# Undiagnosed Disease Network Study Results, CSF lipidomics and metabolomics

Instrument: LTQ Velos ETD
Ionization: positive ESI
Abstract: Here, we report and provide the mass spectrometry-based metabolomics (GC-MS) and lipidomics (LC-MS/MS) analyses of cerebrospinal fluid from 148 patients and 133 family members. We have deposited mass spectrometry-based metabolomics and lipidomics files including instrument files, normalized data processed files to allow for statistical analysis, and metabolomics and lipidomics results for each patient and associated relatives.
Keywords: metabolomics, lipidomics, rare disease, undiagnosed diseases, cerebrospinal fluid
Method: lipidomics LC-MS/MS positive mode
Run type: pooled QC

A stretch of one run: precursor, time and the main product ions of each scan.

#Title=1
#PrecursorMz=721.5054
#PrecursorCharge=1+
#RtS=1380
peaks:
605.383  1000
184.073  830
371.163  803
558.747  634
305.214  613
457.907  606
280.292  585
571.720  573
690.880  570
108.932  505

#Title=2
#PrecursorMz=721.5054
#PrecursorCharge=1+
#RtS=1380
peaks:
661.370  1000
703.522  963
704.518  525
685.488  396
636.355  301
591.356  294
702.640  253
633.419  213
686.570  209
675.491  194
659.520  172
589.293  169
694.432  163
663.422  150

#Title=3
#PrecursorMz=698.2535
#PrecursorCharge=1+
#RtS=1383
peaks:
221.084  1000
225.043  549
149.045  448
281.051  399
295.103  331
239.095  272
299.061  267
207.032  222
147.066  161
369.122  143
355.070  96
167.055  44
209.012  40
313.113  29

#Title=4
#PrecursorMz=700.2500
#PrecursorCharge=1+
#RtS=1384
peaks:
221.084  1000
225.043  540
149.045  534
281.051  311
223.081  308
222.085  262
239.095  254
207.032  252
295.103  230
283.048  210
147.065  182
299.061  181
227.039  176
226.043  151

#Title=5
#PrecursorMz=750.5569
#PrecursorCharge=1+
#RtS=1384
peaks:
626.678  1000
732.538  583
663.461  250
715.649  248
733.626  218
390.255  194
690.580  185
687.524  155
731.641  121
691.517  120
714.455  117
686.857  117
692.564  91
676.654  87

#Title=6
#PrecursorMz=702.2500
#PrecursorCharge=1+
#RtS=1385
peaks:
221.084  1000
223.080  801
149.045  653
225.043  583
222.085  499
227.039  490
283.048  369
226.043  295
151.041  285
297.100  281
207.032  271
281.051  266
239.095  245
147.066  243

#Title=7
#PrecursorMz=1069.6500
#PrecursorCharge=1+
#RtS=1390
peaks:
957.526  1000
901.463  817
845.400  544
844.397  357
900.459  341
956.522  259
1013.587  231
789.336  96
788.335  74
843.395  47
1012.588  30
899.456  29

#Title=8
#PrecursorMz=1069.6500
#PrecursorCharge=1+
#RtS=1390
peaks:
1013.517  1000
1012.766  267
957.463  198
956.496  60
1014.318  35

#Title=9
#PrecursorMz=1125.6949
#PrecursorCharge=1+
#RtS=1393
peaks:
1067.744  1000
1107.886  698
1065.768  546
1108.771  304
1106.871  277
1011.347  199
1089.150  178
1066.709  173
1040.409  170
1062.914  162
1011.968  152
1052.049  131
1064.239  125
1090.046  116

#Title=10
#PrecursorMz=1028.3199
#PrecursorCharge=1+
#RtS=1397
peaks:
237.079  1000
238.080  181
239.075  151
223.064  52
311.098  41
163.060  37
304.258  22
318.111  21
750.556  21
259.293  21
213.002  21

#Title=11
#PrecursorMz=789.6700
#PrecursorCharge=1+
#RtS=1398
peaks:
184.043  1000
185.030  242
771.700  232
186.025  73
770.862  67

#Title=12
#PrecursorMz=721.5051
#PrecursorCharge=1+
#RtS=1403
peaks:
184.072  1000
123.042  906
233.956  859
248.110  854
191.069  852
312.198  829
526.683  777
206.761  772
156.195  721
645.241  699
253.937  694
582.343  674
166.906  671

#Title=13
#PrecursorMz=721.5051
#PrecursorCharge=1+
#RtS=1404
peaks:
703.577  1000
661.570  876
704.541  611
702.759  282
685.073  244
662.878  211
633.364  205
694.540  181
636.508  162
660.825  156
426.742  152
685.919  151
686.862  148
607.630  139

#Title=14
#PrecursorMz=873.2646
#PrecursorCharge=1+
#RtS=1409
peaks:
855.641  1000
854.655  991
787.388  628
813.548  601
812.788  478
814.477  348
788.376  310
309.154  290
826.582  275
856.509  148
798.692  146
811.912  137
810.719  128
815.619  123

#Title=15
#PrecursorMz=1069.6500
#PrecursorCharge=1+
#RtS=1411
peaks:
957.525  1000
956.522  268
901.462  185
1013.587  148
900.459  80
845.400  28
1012.587  23
955.528  20

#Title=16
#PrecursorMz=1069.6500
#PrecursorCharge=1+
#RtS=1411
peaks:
1013.500  1000
1012.768  322
957.428  190
956.450  54
1014.338  39

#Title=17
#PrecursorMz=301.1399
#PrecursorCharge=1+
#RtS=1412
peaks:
301.137  1000
245.210  50
283.320  47
243.124  33
257.205  27
238.215  24
284.298  18
122.997  18
167.133  13
213.164  13
254.243  13
267.267  11
259.022  10
137.937  10

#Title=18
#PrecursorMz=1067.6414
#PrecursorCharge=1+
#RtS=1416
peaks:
955.518  1000
899.456  217
1011.581  143
843.394  37
1067.641  21

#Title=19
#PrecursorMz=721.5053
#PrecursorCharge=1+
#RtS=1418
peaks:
184.075  1000
605.380  657
181.083  634
123.042  547
162.847  446
410.379  443
636.735  440
192.142  424
418.424  423
255.107  405
93.906  365

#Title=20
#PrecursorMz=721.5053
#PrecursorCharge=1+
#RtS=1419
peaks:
661.251  1000
703.532  991
704.568  375
636.236  332
702.710  283
685.692  249
686.587  187
663.405  171
694.543  149
665.410  140
658.182  138
590.994  134
533.211  122
517.331  116

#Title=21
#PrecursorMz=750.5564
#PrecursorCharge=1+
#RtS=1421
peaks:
626.595  1000
732.592  828
690.280  793
663.391  590
715.546  544
733.446  529
731.604  400
714.412  307
665.364  289
687.535  240
723.672  231
692.477  199
691.530  165
426.996  156

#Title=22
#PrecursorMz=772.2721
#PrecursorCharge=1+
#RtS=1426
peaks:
221.084  1000
225.043  509
149.045  401
281.051  392
239.095  261
295.103  247
299.062  237
207.032  208
147.066  137
355.070  103
369.122  101
167.055  46
209.012  39
313.113  22

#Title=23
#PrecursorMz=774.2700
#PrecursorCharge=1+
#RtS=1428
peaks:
221.084  1000
225.043  563
149.045  527
281.051  318
239.095  268
223.081  254
222.085  234
207.032  213
299.062  205
295.103  169
147.066  164
283.048  160
226.043  150
227.039  139

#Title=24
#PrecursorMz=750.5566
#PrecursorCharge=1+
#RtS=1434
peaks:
732.575  1000
663.289  660
733.561  623
690.367  614
626.581  526
692.310  412
731.812  383
687.065  303
714.497  289
715.467  280
665.158  171
689.425  167
669.302  157
614.411  128

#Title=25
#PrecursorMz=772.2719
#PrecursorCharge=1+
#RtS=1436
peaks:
221.084  1000
225.043  500
149.045  416
281.051  396
239.095  260
295.103  228
299.062  225
207.032  207
147.065  123
355.070  101
369.121  91
167.056  46
209.012  43
313.113  25

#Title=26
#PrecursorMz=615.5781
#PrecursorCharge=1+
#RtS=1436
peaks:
615.579  1000
614.409  175
615.410  126
615.792  8
615.840  7
615.240  6
615.301  6
614.585  5
615.195  5

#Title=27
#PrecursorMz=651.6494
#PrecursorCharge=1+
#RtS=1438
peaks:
593.487  1000
633.534  812
341.163  167
634.545  83
591.384  73
595.350  67
615.442  51
605.509  48
563.353  47
519.228  39
211.112  37
445.107  36
373.224  33
569.357  29

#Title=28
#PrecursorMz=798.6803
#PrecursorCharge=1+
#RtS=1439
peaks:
780.745  1000
184.073  822

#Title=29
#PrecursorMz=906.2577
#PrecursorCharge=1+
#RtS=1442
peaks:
355.070  1000
341.017  943
221.084  782
281.051  614
359.028  586
149.045  472
299.061  381
225.043  360
429.088  308
285.009  276
415.037  209
239.095  208
184.073  199
400.984  197

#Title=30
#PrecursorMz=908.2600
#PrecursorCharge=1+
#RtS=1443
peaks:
355.070  1000
221.084  1000
341.017  942
149.045  731
281.051  624
359.028  557
357.067  555
225.043  484
356.070  460
343.016  426
342.018  403
299.061  383
361.025  348
285.009  337

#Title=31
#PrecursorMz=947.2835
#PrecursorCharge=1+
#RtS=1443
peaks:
929.815  1000
931.549  978
930.689  696
887.640  329
911.699  329
912.960  277
888.580  234
903.679  173
545.149  163
863.546  148
914.275  148
739.596  136
873.686  125
669.409  125

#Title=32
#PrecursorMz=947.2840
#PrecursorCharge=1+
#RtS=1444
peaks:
184.073  1000
910.817  186
454.997  177
274.001  176
107.031  168
512.022  162
110.938  160
492.340  154
262.119  151
121.997  150
153.921  149
273.201  144
638.290  141
336.398  139

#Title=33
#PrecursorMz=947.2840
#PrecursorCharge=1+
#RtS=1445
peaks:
928.925  1000
929.816  671
886.878  376
911.821  287
910.798  236
887.826  218
862.194  203
862.949  148
900.812  131
888.902  129
664.672  102
866.549  97
689.720  94
411.444  93

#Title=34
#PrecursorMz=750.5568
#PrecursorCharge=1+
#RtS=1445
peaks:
750.546  1000
732.563  367
663.330  332
715.539  268
733.627  204
626.665  180
690.524  169
665.358  110
687.517  102
692.368  94
741.233  92
669.574  80
636.630  73
689.795  68

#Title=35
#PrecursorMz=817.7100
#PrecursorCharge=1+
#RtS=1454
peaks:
183.961  1000
799.590  340
184.969  311
186.054  86
757.640  60
800.546  27

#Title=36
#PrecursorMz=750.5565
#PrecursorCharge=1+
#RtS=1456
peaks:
732.633  1000
733.462  823
731.956  608
690.550  537
427.386  450
663.488  422
692.369  420
687.518  372
715.595  355
698.842  314
741.815  308
626.514  298
714.484  260
381.315  253

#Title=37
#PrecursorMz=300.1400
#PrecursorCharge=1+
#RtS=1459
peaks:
282.208  1000
240.103  880
283.141  878
168.092  417
135.055  363
272.305  330
266.094  322
255.226  300
223.264  261
226.895  206
89.112  184
265.175  143
112.986  96
177.097  95

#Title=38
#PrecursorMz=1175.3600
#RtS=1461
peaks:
1126.171  1000
1125.209  122
904.294  42
903.195  22

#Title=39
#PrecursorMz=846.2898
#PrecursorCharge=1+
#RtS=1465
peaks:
221.084  1000
225.043  567
281.051  423
149.045  388
239.095  302
299.061  247
295.103  235
207.032  219
147.065  143
355.070  122
369.122  72
209.011  57
167.055  47
341.016  28

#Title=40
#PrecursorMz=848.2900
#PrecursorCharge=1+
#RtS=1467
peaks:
221.084  1000
225.043  596
149.045  470
281.051  344
222.084  257
239.095  255
295.103  221
299.061  221
223.080  219
207.031  197
147.066  135
227.039  128
226.043  128
283.048  122

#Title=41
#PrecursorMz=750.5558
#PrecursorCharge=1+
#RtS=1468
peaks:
732.643  1000
715.626  728
690.504  586
733.661  516
663.491  342
692.638  287
665.279  278
687.466  269
714.542  240
731.779  233
430.309  184
701.469  164
720.266  145
620.500  125

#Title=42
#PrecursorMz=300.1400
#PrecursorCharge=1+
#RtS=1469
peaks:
283.320  1000
239.937  970
227.075  535
115.841  263
212.033  160
245.202  141
214.049  136
238.229  124
194.217  112
100.032  108
269.234  103
220.080  98
102.081  91
114.100  80

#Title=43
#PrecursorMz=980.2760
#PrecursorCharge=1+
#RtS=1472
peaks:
281.051  1000
221.084  931
341.017  906
355.069  782
149.045  718
299.061  667
359.028  638
225.043  501
415.036  451
285.010  292
239.095  251
429.089  246
207.032  214
147.066  193

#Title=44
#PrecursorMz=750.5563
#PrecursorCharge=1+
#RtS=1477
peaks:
750.563  1000
732.585  263
715.520  203
733.681  200
665.095  150
692.429  125
690.492  122
663.342  105
687.509  81
731.887  68
662.627  61
390.327  51
494.314  49
714.413  48

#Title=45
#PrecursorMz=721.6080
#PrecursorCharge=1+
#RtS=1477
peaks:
603.431  1000
469.269  885
351.179  329
216.981  107
703.502  62
468.446  35
661.475  30
704.483  24

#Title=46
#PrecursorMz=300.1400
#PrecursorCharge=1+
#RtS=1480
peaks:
283.077  1000
282.338  808
245.048  407
258.316  250
211.928  190
227.172  140
272.269  134
270.999  120
126.149  90
178.986  83
108.990  77
253.066  62
167.110  58
240.948  58

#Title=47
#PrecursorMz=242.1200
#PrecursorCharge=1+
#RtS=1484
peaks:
181.906  1000
224.068  999
225.137  511
199.966  343
168.962  178
183.077  150
184.117  118
196.175  116
197.046  104
123.064  88
199.214  85
152.132  82
207.114  77
142.041  64

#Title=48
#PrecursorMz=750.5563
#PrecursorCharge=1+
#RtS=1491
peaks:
732.699  1000
715.557  747
690.563  448
733.653  379
731.678  346
692.067  333
663.451  277
687.422  210
714.485  176
693.215  169
723.632  155
620.304  133
689.533  114
742.257  110

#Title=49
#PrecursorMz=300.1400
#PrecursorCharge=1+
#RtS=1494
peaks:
282.293  1000
283.245  943
138.126  282
270.130  264
227.165  256
252.944  236
126.059  197
144.133  180
168.053  114
244.993  112
154.119  108
241.976  81
240.152  65
256.260  58

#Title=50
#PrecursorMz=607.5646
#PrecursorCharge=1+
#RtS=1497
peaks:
607.558  1000
267.213  343
551.283  105
249.209  77
137.030  45
151.047  29
325.316  20
323.282  19
165.069  17
495.262  15
589.542  14
179.105  14
193.235  12
285.244  10

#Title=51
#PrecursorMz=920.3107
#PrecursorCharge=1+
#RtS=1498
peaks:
221.084  1000
225.043  645
281.051  453
149.045  422
239.095  287
299.061  252
207.032  242
295.103  179
147.066  161
355.069  90
369.122  64
209.012  59
737.643  52
167.055  40

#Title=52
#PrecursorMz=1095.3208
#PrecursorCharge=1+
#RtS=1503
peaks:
1077.008  1000
1077.916  890
1036.040  387
1035.099  363
1048.226  216
1059.195  197
1010.163  187
1034.283  166
1007.943  164
981.768  152
825.941  146
935.953  143
1052.211  137
1010.949  136

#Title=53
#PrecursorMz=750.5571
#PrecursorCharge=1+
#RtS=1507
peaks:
750.547  1000
365.212  493
732.525  424
364.111  334
733.516  296
715.681  223
366.221  211
731.618  169
714.697  164
665.064  163
387.233  161
690.463  150
386.273  141
692.442  125

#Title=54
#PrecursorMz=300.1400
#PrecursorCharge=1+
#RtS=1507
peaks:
283.143  1000
282.285  558
125.048  258
168.087  251
156.198  246
114.047  221
223.068  204
240.211  186
245.273  146
198.135  126
242.068  72
237.170  68
214.125  57
112.011  56

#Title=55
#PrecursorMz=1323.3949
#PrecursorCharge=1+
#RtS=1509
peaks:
237.079  1000
238.081  146
223.064  102
163.060  86
239.076  77
1213.131  71
841.032  67
278.088  63
725.438  60
1042.574  58
517.068  57
943.071  56
608.329  56
302.097  54

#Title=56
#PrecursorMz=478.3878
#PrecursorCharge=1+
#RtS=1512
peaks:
460.253  1000
461.272  552
419.158  250
418.453  177
420.267  171
347.312  164
391.240  144
357.194  141
349.147  140
442.305  136
404.275  128
405.280  125
297.178  106
443.258  100

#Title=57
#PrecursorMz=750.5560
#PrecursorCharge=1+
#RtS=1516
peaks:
390.248  1000
732.454  353
361.253  206
364.228  198
387.320  108
715.582  94
733.583  90
690.597  53
609.473  49
692.439  47
689.634  39
714.507  31
433.309  26
663.363  26

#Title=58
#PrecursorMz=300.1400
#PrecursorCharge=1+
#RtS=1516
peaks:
283.123  1000
282.094  507
240.197  324
168.095  119
139.061  105
114.143  104
247.060  78
179.142  73
281.123  72
221.998  66
272.272  63
254.059  63
144.025  62
123.107  59

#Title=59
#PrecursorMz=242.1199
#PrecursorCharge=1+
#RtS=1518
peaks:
224.126  1000
182.054  751
225.154  415
183.166  307
169.130  185
200.158  182
196.112  144
98.127  112
166.212  83
199.055  74
184.112  73
194.176  73
207.100  60
142.944  57

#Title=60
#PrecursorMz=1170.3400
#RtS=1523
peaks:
1151.882  1000
1152.774  348
1109.905  325
1164.924  257
954.043  206
1112.877  163
1083.071  160
1107.885  160
936.761  158
1124.287  140
519.453  139
1153.729  136
1161.519  134
971.768  127
